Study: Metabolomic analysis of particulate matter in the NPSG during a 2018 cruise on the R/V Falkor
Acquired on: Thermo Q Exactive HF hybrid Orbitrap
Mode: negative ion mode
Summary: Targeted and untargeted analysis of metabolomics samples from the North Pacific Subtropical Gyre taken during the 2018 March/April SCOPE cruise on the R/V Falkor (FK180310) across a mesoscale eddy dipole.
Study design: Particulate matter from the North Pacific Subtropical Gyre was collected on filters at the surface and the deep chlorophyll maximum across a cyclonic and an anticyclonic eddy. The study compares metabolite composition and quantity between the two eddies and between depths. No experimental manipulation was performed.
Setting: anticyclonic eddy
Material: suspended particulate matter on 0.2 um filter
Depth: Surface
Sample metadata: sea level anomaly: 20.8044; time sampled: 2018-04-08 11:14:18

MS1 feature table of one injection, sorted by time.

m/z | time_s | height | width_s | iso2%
117.055 | 90 | 7.7e4 | 10 | -
114.935 | 91 | 4.5e5 | 5 | -
301.129 | 91 | 1.7e5 | 34 | -
293.161 | 91 | 1.2e5 | 19 | -
205.159 | 91 | 8.4e4 | 17 | -
271.119 | 92 | 3.3e5 | 7 | -
111.019 | 92 | 1.1e5 | 9 | -
273.135 | 93 | 5.9e5 | 119 | -
105.959 | 93 | 4.8e5 | 47 | -
243.124 | 93 | 4.8e5 | 380 | -
249.970 | 93 | 4.7e5 | 4 | -
149.994 | 93 | 4.0e5 | 14 | -
227.129 | 93 | 3.4e5 | 5 | -
229.144 | 93 | 3.1e5 | 6 | -
155.070 | 93 | 2.5e5 | 59 | -
137.940 | 93 | 2.1e5 | 6 | -
331.177 | 93 | 2.1e5 | 62 | -
168.004 | 93 | 2.0e5 | 17 | -
122.035 | 93 | 1.9e5 | 8 | -
336.328 | 93 | 1.7e5 | 48 | -
389.182 | 93 | 1.6e5 | 72 | -
311.169 | 93 | 1.6e5 | 18 | -
185.118 | 93 | 1.6e5 | 43 | -
213.113 | 93 | 1.5e5 | 6 | -
138.066 | 93 | 1.3e5 | 6 | -
259.155 | 93 | 1.2e5 | 7 | -
150.055 | 93 | 1.0e5 | 11 | -
121.040 | 93 | 7.7e4 | 8 | -
187.054 | 94 | 2.7e5 | 7 | -
185.154 | 95 | 2.7e5 | 22 | -
293.176 | 95 | 2.5e5 | 14 | -
186.078 | 95 | 1.3e5 | 7 | -
78.918 | 95 | 1.2e5 | 16 | -
359.268 | 96 | 1.7e5 | 14 | -
205.050 | 96 | 1.1e5 | 4 | -
171.138 | 96 | 4.7e5 | 7 | -
227.337 | 96 | 2.0e5 | 18 | -
355.240 | 96 | 1.5e5 | 6 | -
99.019 | 96 | 8.5e4 | 8 | -
127.075 | 97 | 1.3e5 | 9 | -
